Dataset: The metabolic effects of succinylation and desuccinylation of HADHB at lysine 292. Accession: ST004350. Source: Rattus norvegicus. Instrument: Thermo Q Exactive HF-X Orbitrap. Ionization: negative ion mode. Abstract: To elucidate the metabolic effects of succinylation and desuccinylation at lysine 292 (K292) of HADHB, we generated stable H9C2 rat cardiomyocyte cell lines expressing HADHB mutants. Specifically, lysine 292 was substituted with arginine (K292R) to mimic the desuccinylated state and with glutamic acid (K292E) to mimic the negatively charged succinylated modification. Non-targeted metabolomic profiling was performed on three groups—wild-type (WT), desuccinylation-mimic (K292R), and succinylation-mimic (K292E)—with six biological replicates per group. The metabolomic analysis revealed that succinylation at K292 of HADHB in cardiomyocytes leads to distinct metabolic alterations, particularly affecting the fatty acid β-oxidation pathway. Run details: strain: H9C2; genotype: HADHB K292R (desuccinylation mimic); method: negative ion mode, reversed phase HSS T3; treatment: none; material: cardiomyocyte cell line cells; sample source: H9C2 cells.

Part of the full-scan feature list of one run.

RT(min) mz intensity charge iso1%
6.19 176.1438 1.4e6 - -
6.19 205.0712 1.1e6 - -
6.19 177.0395 8.3e5 - -
6.19 178.9718 7.3e5 - -
6.19 474.6874 6.3e5 - -
6.20 191.1067 4.9e6 1 11
6.20 571.2874 2.0e6 - -
6.20 197.8076 1.8e6 - -
6.20 738.5364 1.3e6 - -
6.20 285.1162 1.3e6 - -
6.20 269.1757 1.2e6 - -
6.20 225.0507 1.0e6 - -
6.20 824.5865 1.0e6 - -
6.20 97.0648 8.2e5 - -
6.20 116.9371 7.5e5 - -
6.20 733.5522 6.6e5 - -
6.20 761.4986 6.5e5 - -
6.20 121.0383 6.2e5 - -
6.20 547.2836 5.1e5 - -
6.20 482.3157 4.9e5 - -
6.20 141.0548 4.5e5 - -
6.22 473.2184 3.3e6 1 31
6.22 233.1032 3.0e6 - -
6.22 724.5193 2.1e6 - -
6.22 289.0719 1.4e6 - -
6.22 199.1693 1.2e6 - -
6.22 744.5520 1.0e6 - -
6.22 835.5228 5.2e5 - -
6.23 293.1237 1.9e6 - -
6.23 267.1601 1.3e6 - -
6.23 351.1821 8.2e5 - -
6.23 779.5678 8.2e5 - -
6.23 99.0441 7.3e5 - -
6.23 218.1306 7.2e5 - -
6.23 133.0132 5.9e5 - -
6.24 395.2433 3.2e6 - -
6.24 325.1793 1.6e6 - -
6.24 688.5457 1.4e6 - -
6.24 601.3218 1.2e6 - -
6.24 250.1441 9.1e5 - -
6.24 568.2651 5.4e5 - -
6.25 339.2180 1.1e6 - -
6.25 210.0763 1.1e6 - -
6.25 208.0607 1.0e6 - -
6.25 215.1287 9.1e5 - -
6.25 277.0902 6.2e5 - -
6.25 389.2900 6.2e5 - -
6.25 84.7317 4.8e5 - -
6.25 88.9869 4.5e5 - -
6.27 200.0107 3.7e6 - -
6.27 301.1593 2.8e6 - -
6.27 253.0745 1.7e6 - -
6.27 310.1739 1.0e6 - -
6.27 201.9570 7.4e5 - -
6.27 869.6008 7.4e5 - -
6.28 247.1700 3.2e6 - -
6.28 307.1551 2.9e6 - -
6.28 279.1590 1.7e6 - -
6.28 297.1018 1.4e6 - -
6.28 207.1387 1.2e6 - -
6.28 202.0085 1.1e6 - -
6.28 235.1340 8.2e5 - -
6.28 315.1261 7.8e5 - -
6.28 147.0287 7.1e5 - -
6.28 251.0591 5.3e5 - -
6.29 456.3351 5.2e6 1 23
6.29 223.1330 3.9e6 1 14
6.29 279.0912 1.1e6 - -
6.29 477.3130 9.6e5 - -
6.29 237.0439 7.6e5 - -
6.29 342.2462 6.9e5 - -
6.29 669.3289 6.7e5 - -
6.29 197.1540 6.2e5 - -
6.29 214.1522 4.3e5 - -
6.30 211.0352 5.7e6 - -
6.30 309.1704 4.2e6 - -
6.30 373.0437 2.8e6 1 32
6.30 243.1956 2.3e6 - -
6.30 394.3046 1.8e6 - -
6.30 299.1854 1.4e6 - -
6.30 431.2857 9.7e5 - -
6.30 454.3247 8.7e5 - -
6.30 144.0291 6.5e5 - -
6.30 852.6069 6.5e5 - -
6.30 436.2848 6.4e5 - -
6.30 333.1199 6.1e5 - -
6.32 510.2851 9.4e5 - -
6.32 102.0267 5.8e5 - -
6.33 778.5632 2.1e6 - -
6.33 247.0971 1.7e6 - -
6.33 301.0159 1.6e6 - -
6.33 269.1391 1.2e6 - -
6.34 375.0230 2.5e6 1 33
6.34 378.2413 7.2e5 - -
6.34 255.1598 5.9e5 - -
6.34 434.1307 5.3e5 - -
6.35 139.0392 5.9e6 - -
6.35 804.5737 3.2e6 - -
6.35 429.1916 2.5e6 - -
6.35 467.0639 2.1e6 - -
6.35 424.2469 1.6e6 - -
6.35 830.5927 1.3e6 - -
6.35 125.0961 1.2e6 - -
6.35 698.5156 1.2e6 - -
6.35 883.5305 1.1e6 - -
6.35 357.0771 7.2e5 - -
6.35 775.6107 5.8e5 - -
6.37 817.5792 5.5e6 - -
6.37 840.5764 5.2e6 - -
6.37 868.6061 2.9e6 - -
6.37 496.2694 2.5e6 - -
6.37 217.0865 1.6e6 - -
6.37 762.5148 1.5e6 - -
6.37 205.0474 1.4e6 - -
6.37 326.1098 1.2e6 - -
6.37 281.1957 8.9e5 - -
6.37 492.3467 7.9e5 - -
6.37 247.1097 7.9e5 - -
6.38 437.3396 4.8e6 - -
6.38 465.1676 4.3e6 1 26
6.38 842.5960 3.9e6 1 64
6.38 193.1231 2.4e6 - -
6.38 227.2008 2.3e6 - -
6.38 862.7047 1.9e6 - -
6.38 248.0800 1.9e6 - -
6.38 590.3383 1.8e6 - -
6.38 775.5411 1.7e6 - -
6.38 885.5498 1.7e6 - -
6.38 219.1023 1.6e6 - -
6.38 129.0374 1.4e6 - -
6.38 357.0134 1.3e6 - -
6.38 101.0597 1.3e6 - -
6.38 508.3417 1.0e6 - -
6.38 337.1651 8.7e5 - -
6.39 574.3484 5.9e6 1 42
6.39 271.1916 4.5e6 - -
6.39 220.1626 4.3e6 - -
6.39 153.8676 3.5e6 - -
6.39 452.2762 3.1e6 - -
6.39 159.1349 2.9e6 - -
6.39 621.3008 2.7e6 - -
6.39 179.1073 2.5e6 - -
6.39 789.6118 2.4e6 - -
6.39 201.1488 2.1e6 - -
6.39 550.3130 1.6e6 - -
6.39 714.5115 1.5e6 - -
6.39 892.6076 1.2e6 - -
6.39 819.5134 1.1e6 - -
6.39 84.6203 1.0e6 - -
6.39 243.1598 1.0e6 - -
6.39 688.4875 9.8e5 - -
6.39 152.0013 9.1e5 - -
6.39 190.9476 8.3e5 - -
6.39 133.0498 8.3e5 - -
6.39 158.0813 8.0e5 - -
6.39 104.0342 6.6e5 - -
6.40 844.6093 3.8e6 - -
6.40 724.5270 3.5e6 - -
6.40 217.1432 2.8e6 - -
6.40 301.0216 2.4e6 - -
6.40 788.5351 2.0e6 1 41
6.40 776.5502 2.0e6 1 54
6.40 759.5620 2.0e6 - -
6.40 137.0233 1.8e6 - -
6.40 834.5255 1.8e6 - -
6.40 773.5277 1.8e6 - -
6.40 689.5554 1.2e6 - -
6.40 161.1369 1.2e6 - -
6.40 205.1230 1.1e6 - -
6.40 802.5544 1.0e6 - -
6.40 169.0859 8.0e5 - -
6.40 159.0652 7.5e5 - -
6.42 792.5727 5.7e6 1 37
6.42 571.3271 4.1e6 - -
6.42 369.2034 4.0e6 1 22
6.42 300.0262 3.9e6 - -
6.42 233.1171 2.3e6 - -
6.42 155.8648 2.2e6 - -
6.42 453.0101 2.0e6 - -
6.42 312.2257 1.8e6 - -
6.42 857.5189 1.7e6 - -
6.42 435.2501 1.3e6 - -
6.42 636.1502 1.1e6 - -
6.42 814.5618 1.1e6 - -
6.42 89.0267 1.1e6 - -
6.42 255.1598 1.0e6 - -
6.42 152.0341 1.0e6 - -
6.42 697.3576 7.8e5 - -
6.42 379.3162 6.7e5 - -
6.43 283.1906 2.5e6 - -
6.43 716.5254 2.1e6 1 53
6.43 824.5738 1.7e6 - -
6.43 353.2331 1.6e6 - -
6.43 779.5678 1.2e6 - -
6.43 697.4664 1.1e6 - -
6.43 850.5926 1.1e6 - -
6.43 181.1224 1.0e6 - -
6.43 83.1699 7.1e5 - -
6.44 311.1862 5.8e6 1 20
6.44 343.2131 2.5e6 - -
